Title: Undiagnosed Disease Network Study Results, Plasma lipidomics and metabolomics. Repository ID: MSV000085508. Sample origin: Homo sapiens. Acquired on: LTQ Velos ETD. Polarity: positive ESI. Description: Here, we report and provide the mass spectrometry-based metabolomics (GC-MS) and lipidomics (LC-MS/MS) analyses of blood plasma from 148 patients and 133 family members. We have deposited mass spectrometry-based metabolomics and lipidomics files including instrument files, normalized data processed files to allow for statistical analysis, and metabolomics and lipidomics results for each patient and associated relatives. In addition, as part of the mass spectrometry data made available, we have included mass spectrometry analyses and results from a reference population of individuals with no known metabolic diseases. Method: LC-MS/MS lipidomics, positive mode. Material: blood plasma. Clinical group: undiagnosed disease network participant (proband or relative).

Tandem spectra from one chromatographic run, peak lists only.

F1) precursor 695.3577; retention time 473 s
**33-100%** 184.138,637.457,676.896,677.523,678.562
**8-33%** 240.766,433.482,467.360,477.481,511.304,518.366,519.285,522.267,529.465,544.426,545.311,551.714,552.468,556.671,560.437,566.516,608.564,610.379,636.275,638.183,639.363,660.295,662.445

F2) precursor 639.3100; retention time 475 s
**33-100%** 583.250
**8-33%** 526.185,527.187,582.247,639.313
**0-8%** 337.025,338.027,339.029,393.087,394.090,395.092,470.124,471.124,525.178,581.253

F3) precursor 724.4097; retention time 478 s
**33-100%** 637.353,638.324
**8-33%** 535.098,648.467,659.242,661.286,665.456,666.392,705.630,706.558,707.491
**0-8%** 378.431,387.285,410.451,511.344,523.289,525.648,544.094,597.270,610.327,619.453,633.560,639.418,660.319,664.538,678.261,681.327,683.528

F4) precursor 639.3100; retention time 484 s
**33-100%** 583.249
**8-33%** 526.185,527.187,582.246,639.313
**0-8%** 337.024,338.028,339.029,359.218,393.087,394.090,395.092,470.120,471.124,525.173

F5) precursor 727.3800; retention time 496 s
**33-100%** 669.332
**8-33%** 369.183,613.270,727.391
**0-8%** 144.945,146.979,205.033,239.001,279.817,335.971,381.939,398.190,513.382,557.197,572.615,590.609,599.347,640.555

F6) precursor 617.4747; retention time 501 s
**33-100%** 337.218,339.213,532.284
**8-33%** 599.466
**0-8%** 319.260,335.158,336.157,338.217,433.239,474.382,557.334,598.551,600.425

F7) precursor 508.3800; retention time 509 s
**33-100%** 104.045
**8-33%** 184.039,449.288,489.401,490.369
**0-8%** 181.016,199.041,239.183,278.141,283.332,388.086,418.434,423.258,431.322,447.289,448.301,450.297,466.349,471.514,472.477,473.441,491.330,499.967

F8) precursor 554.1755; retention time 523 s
**33-100%** 296.188,313.159,371.038,494.221,535.403,536.388,537.314
**8-33%** 255.298,297.185,298.221,314.214,340.312,369.291,379.295,407.393,424.094,425.209,465.475,469.212,470.205,487.770,491.352,493.248,495.574,496.350,518.546,519.394,523.384

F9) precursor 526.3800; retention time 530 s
**33-100%** 184.073,185.077
**8-33%** 186.078
**0-8%** 104.107,105.110,125.000,133.086,508.366,526.387

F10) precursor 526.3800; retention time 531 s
**33-100%** 184.032,185.014,508.350
**8-33%** 186.012,509.344
**0-8%** 124.926,327.231,468.281,490.285,506.331,507.613

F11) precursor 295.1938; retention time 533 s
**33-100%** 263.206,277.238
**8-33%** 245.177,259.188,278.211
**0-8%** 123.040,136.991,149.080,150.931,165.098,171.155,179.108,180.088,181.231,183.094,195.078,197.210,199.098,204.944,207.110,211.227,219.125,221.103,225.133,235.116,237.235,249.165,276.174

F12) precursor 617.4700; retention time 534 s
**33-100%** 337.194,339.182
**8-33%** 599.418
**0-8%** 317.118,319.153,321.208,335.248,336.183,338.130,340.226,474.375,519.134,532.117,557.330,559.358,573.234,598.377,600.462

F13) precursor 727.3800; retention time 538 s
**33-100%** 629.255,642.276,667.302,669.406,709.409,710.444
**8-33%** 343.123,347.335,387.416,397.259,493.392,519.475,557.320,589.607,591.242,592.447,611.202,625.344,633.458,645.359,653.179,664.027,668.506,671.398,678.301,683.025,691.362,698.783

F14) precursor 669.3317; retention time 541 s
**33-100%** 313.120,369.183,557.207,613.269
**8-33%** 181.026,283.109
**0-8%** 107.955,147.118,162.833,173.072,189.031,195.043,227.047,231.079,241.063,245.094,288.291,327.138,328.834,339.172,383.199,457.700,501.144,542.127,566.701,584.372,613.857,629.650

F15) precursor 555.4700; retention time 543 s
**33-100%** 104.106,385.185,538.374
**8-33%** 103.024,235.071,300.859,436.253,503.102,553.024

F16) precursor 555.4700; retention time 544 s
**33-100%** 497.301,537.406,538.355
**8-33%** 407.268,425.300,495.293,519.401,520.330,525.320,546.634
**0-8%** 177.093,297.201,303.158,328.193,339.284,367.127,369.251,383.212,385.118,426.688,449.539,470.206,479.330,491.436,492.352,510.402,538.995,547.400

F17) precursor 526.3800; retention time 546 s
**33-100%** 104.107,184.074,185.077
**8-33%** 105.110,186.078,508.367,526.378
**0-8%** 106.111,125.000,258.110,259.114,342.308,343.311,507.365

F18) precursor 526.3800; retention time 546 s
**33-100%** 184.006,507.346,508.306
**8-33%** 185.013
**0-8%** 186.024,506.535

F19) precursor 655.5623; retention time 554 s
**33-100%** 524.374
**8-33%** 375.225,637.435,638.481
**0-8%** 305.924,325.273,353.179,355.259,357.321,373.243,374.367,377.239,382.388,444.507,507.315,517.356,523.231,557.450,565.440,570.298,579.268,593.382,595.453,596.654,597.564,599.327,601.568,614.431

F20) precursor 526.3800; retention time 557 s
**33-100%** 104.107,184.074,185.077
**8-33%** 105.110,186.078,508.367,526.377
**0-8%** 106.110,125.000,258.108,343.312,449.293

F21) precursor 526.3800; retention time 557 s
**33-100%** 508.326
**8-33%** 184.002,507.412
**0-8%** 185.006,186.026,506.353,509.318

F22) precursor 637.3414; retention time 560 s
**33-100%** 353.188,581.282,637.342
**8-33%** 165.031,297.125,525.220
**0-8%** 229.099,239.084,241.063,355.215,356.219,393.088,469.156

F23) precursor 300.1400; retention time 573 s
**33-100%** 282.118,283.211
**8-33%** 168.046,191.036,240.138,241.050,243.998
**0-8%** 109.132,164.883,166.111,170.855,175.027,176.154,180.029,187.985,189.122,198.849,202.914,205.922,210.959,216.204,223.104,225.133,242.808,254.186,257.841,264.050,265.166

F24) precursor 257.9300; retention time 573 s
**33-100%** 257.933
**8-33%** 98.975,186.059,214.954

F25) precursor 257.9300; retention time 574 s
**33-100%** 215.096,241.114
**8-33%** 104.084,147.043,159.133,167.140,183.165,201.096,216.210,216.959,221.179,230.243,240.235
**0-8%** 103.032,129.068,152.824,171.884,177.191,182.035,183.932,198.038,204.193,207.198,211.049,214.113,224.986,226.831,228.203

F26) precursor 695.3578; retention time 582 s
**33-100%** 610.207,635.287,637.254,677.201,695.362
**8-33%** 397.076,425.179,457.052,565.493,575.630,577.441,597.429,611.065,621.481,649.281,659.137,678.162
**0-8%** 153.011,184.008,405.206,537.329,539.223,601.387,619.454,630.630,632.031,634.464,651.011

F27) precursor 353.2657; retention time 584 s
**33-100%** 335.243
**8-33%** 81.065,95.119,111.088,123.017,143.088,151.121,155.158,165.124,173.128,179.145,181.171,191.231,205.234,209.084,223.082,230.150,235.144,261.270,275.303,279.144,293.213,295.294,297.306,307.294,309.296,317.311,336.320

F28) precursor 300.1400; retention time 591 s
**33-100%** 282.198,283.221
**8-33%** 240.932,265.329
**0-8%** 71.073,90.102,122.151,131.167,134.988,139.153,153.173,188.206,199.939,201.040,207.909,211.156,212.207,227.266,238.289,239.206,242.261,243.128,255.216,264.242,272.224,278.865

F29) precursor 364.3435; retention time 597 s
**33-100%** 272.211,290.189,346.251
**8-33%** 254.179,271.255,345.252
**0-8%** 102.934,123.081,134.940,141.103,149.002,172.104,195.106,218.123,246.970,248.048,252.306,255.163,266.125,270.251,273.233,277.116,280.212,289.220,305.053,320.199,344.289,347.254

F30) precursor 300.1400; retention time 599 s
**33-100%** 282.234,283.208
**8-33%** 107.920,163.069,184.006,209.015,214.860,222.215,238.238,240.104,244.059,254.114,255.237,264.154,281.223,284.084
**0-8%** 100.028,103.071,104.022,106.028,123.037,133.970,170.170,182.054,187.140,241.059,267.943,272.077

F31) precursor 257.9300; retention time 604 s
**33-100%** 239.295,240.229,241.200
**8-33%** 76.004,165.052,182.942,193.176,197.938,198.932,204.260,214.901,216.063,222.091
**0-8%** 116.034,117.080,131.122,136.018,157.174,162.025,163.147,165.940,168.018,172.203,174.214,180.059,196.005,229.022,248.293

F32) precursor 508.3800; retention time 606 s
**33-100%** 449.169,490.271,491.276
**8-33%** 240.086,283.236,422.992,429.282,448.112,473.387,489.180,497.191
**0-8%** 191.137,239.154,240.919,269.254,323.855,371.147,388.182,394.126,409.172,410.165,411.263,428.275,434.127,452.137,463.830,465.064,467.106

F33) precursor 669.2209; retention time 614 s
**33-100%** 389.277,488.442,571.403,582.347,584.266,609.472,610.334,611.324,633.308,650.552,651.310,652.270
**8-33%** 321.247,347.231,357.245,459.675,506.484,539.384,549.285,569.230,583.619,587.286,606.001,608.414,613.313,623.474,627.089,638.652

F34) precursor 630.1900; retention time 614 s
**33-100%** 222.952,370.994,373.044,447.021,510.261,545.157,594.870,611.442,612.533,613.398
**8-33%** 223.998,225.046,354.888,356.128,357.028,371.979,377.249,415.213,445.152,446.111,459.364,556.232,569.066,570.157,571.571,572.308
**0-8%** 509.536,567.600

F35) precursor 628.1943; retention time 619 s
**33-100%** 354.966,370.984,444.964,610.396,611.282
**8-33%** 222.959,244.112,415.216,435.268,542.846,567.293,592.387,593.146,609.304
**0-8%** 206.985,240.963,265.328,341.162,389.054,429.007,540.343,543.843,565.125,568.373,569.442,570.295,571.365,615.738

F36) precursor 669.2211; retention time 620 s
**33-100%** 328.835,389.261
**8-33%** 94.000,102.072,148.157,164.923,194.948,212.798,389.427,470.518,499.079,506.411,566.703,585.636,614.116

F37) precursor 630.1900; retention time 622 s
**33-100%** 545.075,595.251,611.382,612.368,613.423
**8-33%** 223.085,224.105,265.201,355.089,357.237,371.087,373.102,393.289,429.277,430.878,445.305,446.432,498.283,510.387,512.393,527.370,569.505,570.214,571.454,572.195,573.075,586.453,600.540

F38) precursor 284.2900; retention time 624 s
**33-100%** 182.097,199.994,203.019,223.041,238.174,239.244,241.063,242.015,267.165
**8-33%** 95.070,108.994,115.111,123.113,128.082,145.029,170.170,171.101,188.189,192.086,220.120,225.200,228.132,242.940,249.199
**0-8%** 141.881,178.144,198.172,230.219

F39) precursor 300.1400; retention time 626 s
**33-100%** 282.186,283.219
**8-33%** 124.868,153.169,240.060,240.863,245.075,256.275,264.271
**0-8%** 109.063,111.145,116.961,169.071,172.129,175.094,186.155,188.121,200.168,234.275,242.097,254.109,265.180,269.300,272.282

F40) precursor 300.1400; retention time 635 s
**33-100%** 283.186
**8-33%** 168.101,241.085,270.042
**0-8%** 72.047,98.023,114.020,140.093,156.111,156.856,171.839,178.870,197.089,199.145,224.135,230.208,231.154,242.254,243.112,244.941,254.277,258.019,263.945,266.329,272.201

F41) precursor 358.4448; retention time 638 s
**33-100%** 268.029,282.290,296.905,312.268,313.313,340.283,341.229
**8-33%** 144.070,145.010,146.112,164.153,191.239,200.189,208.222,210.040,217.186,237.181,248.273,262.199,266.270,272.027,281.351,285.007,298.251,299.151,302.237,314.264,317.053

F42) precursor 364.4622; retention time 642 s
**33-100%** 320.261,346.249,347.246
**8-33%** 123.155,193.129,195.103,203.092,221.052,232.122,280.185,290.340,303.122,304.072,305.134,308.206,309.285,336.314
**0-8%** 177.836,224.147,264.291,265.994,284.897,293.364,307.129,322.999,329.313,347.974,350.277

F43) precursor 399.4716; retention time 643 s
**33-100%** 299.064,358.363
**8-33%** 198.987,255.068,353.252,381.208
**0-8%** 111.027,128.958,193.119,205.104,224.971,245.141,251.115,269.161,273.119,296.204,300.091,300.921,311.201,318.740,325.120,339.089,341.268,357.036,363.252,371.276,376.328,382.290

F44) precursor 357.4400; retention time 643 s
**33-100%** 357.440
**8-33%** 356.434,357.148
**0-8%** 356.351,357.309,357.350

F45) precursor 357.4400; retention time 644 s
**33-100%** 247.232,265.182,283.215,339.221
**8-33%** 95.046,296.300,297.090,311.332,340.216,355.131
**0-8%** 101.043,109.005,113.045,136.989,155.094,161.014,180.814,185.005,223.128,257.098,269.198,272.985,298.169,301.168,309.281,315.289,321.103,329.181

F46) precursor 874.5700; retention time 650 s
**33-100%** 789.382,814.505,816.888,856.474,857.458
**8-33%** 497.756,568.271,575.545,577.473,590.224,601.554,603.288,606.633,721.525,731.134,744.977,777.435,788.481,790.076,792.231,811.227,812.648,828.597,829.607,831.471,842.014,848.363,855.525

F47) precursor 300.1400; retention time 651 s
**33-100%** 282.313,283.261
**8-33%** 139.175,168.024,216.266,225.187,240.149,241.226,245.106,253.180,255.169,256.283,258.267,275.201
**0-8%** 81.097,195.129,265.206

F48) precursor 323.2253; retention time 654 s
**33-100%** 263.123,305.205
**8-33%** 123.043,168.940,185.026,193.029,209.116,221.129,235.209,236.980,262.131,277.210,287.230,306.264
**0-8%** 86.977,137.116,162.978,165.158,191.047,196.078,229.101,245.126,246.106,250.060,251.088,269.061,282.857,291.187

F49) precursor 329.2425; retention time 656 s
**33-100%** 268.299,311.339
**8-33%** 251.028,253.030,255.188
**0-8%** 122.890,131.080,137.098,181.199,183.152,185.902,196.972,217.244,219.200,229.195,232.134,237.245,239.263,244.797,254.201,269.080,271.163,273.241,284.282,285.213,287.171,288.256,299.059

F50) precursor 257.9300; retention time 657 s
**33-100%** 239.111,240.118,241.062
**8-33%** 117.071,129.030,140.110,160.088,173.102,184.080,187.216,192.938,197.252,198.060,199.073,201.163,214.049,215.166,216.044,226.254,230.164
**0-8%** 83.113,125.111,170.945,174.043,179.062,212.080,219.074,224.255

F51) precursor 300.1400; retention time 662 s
**33-100%** 282.219,283.107
**8-33%** 114.056,150.056,168.042,182.000,210.941,212.258,264.302
**0-8%** 111.129,125.057,132.902,156.157,254.250,258.009,258.907,271.196,281.156
